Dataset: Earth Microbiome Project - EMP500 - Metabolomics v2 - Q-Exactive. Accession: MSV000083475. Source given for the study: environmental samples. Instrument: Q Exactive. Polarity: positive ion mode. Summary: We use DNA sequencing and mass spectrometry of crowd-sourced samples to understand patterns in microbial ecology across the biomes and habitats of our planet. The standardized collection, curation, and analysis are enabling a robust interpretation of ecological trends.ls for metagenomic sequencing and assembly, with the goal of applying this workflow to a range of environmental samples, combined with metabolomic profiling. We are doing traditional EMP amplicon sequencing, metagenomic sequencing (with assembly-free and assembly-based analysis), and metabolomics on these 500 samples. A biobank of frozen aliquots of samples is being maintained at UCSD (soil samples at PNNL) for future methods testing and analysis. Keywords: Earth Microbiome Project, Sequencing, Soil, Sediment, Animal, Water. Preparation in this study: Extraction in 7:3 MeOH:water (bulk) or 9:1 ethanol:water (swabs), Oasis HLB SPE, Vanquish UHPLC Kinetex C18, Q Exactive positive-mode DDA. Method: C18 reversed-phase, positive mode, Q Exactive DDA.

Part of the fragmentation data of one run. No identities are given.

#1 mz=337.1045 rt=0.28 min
(80.948 100) (82.945 13) (90.977 9) (164.920 46) (268.870 4) (278.900 6) (337.105 17)

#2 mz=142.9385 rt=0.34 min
(55.935 7) (60.951 39) (82.945 14) (97.076 10) (101.025 11) (101.977 9) (106.004 11) (114.115 7) (119.988 100) (128.951 7) (129.020 17) (133.980 6) (137.998 85) (142.938 23)

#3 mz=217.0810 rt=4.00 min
(51.971 5) (62.982 12) (80.948 15) (169.125 5) (217.082 100)

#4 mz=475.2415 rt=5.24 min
(62.937 25) (172.868 33) (181.058 100) (390.031 39)

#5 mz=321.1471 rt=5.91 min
(57.070 4) (89.060 15) (258.900 5) (321.147 100)

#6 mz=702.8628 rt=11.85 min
(90.977 47) (158.964 55) (226.951 100) (294.937 4) (362.927 12) (430.912 2)

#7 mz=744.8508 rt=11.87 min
(54.047 2) (64.978 56) (138.091 3) (155.040 3) (158.964 5) (168.122 3) (200.952 100) (226.952 6) (336.927 24) (404.918 6)

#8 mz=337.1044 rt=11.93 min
(64.978 100) (200.951 11) (244.086 7) (309.262 7) (337.104 69)

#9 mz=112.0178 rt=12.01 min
(70.942 100) (88.004 3) (88.952 68) (89.002 40) (98.007 19) (106.963 19)

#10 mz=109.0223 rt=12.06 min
(51.940 2) (67.935 100) (68.943 3) (72.937 3) (77.001 4) (85.945 6) (86.006 40) (90.948 3) (95.012 4) (103.956 4)

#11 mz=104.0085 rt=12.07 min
(58.066 4) (60.987 5) (62.929 51) (78.997 14) (97.008 100) (99.003 5)

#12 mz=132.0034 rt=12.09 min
(62.929 40) (72.937 100) (88.004 43) (89.002 13) (90.903 28) (90.948 66) (97.009 21) (98.007 6) (99.003 32) (108.958 18) (113.964 70) (115.964 9) (121.966 35) (122.019 62)
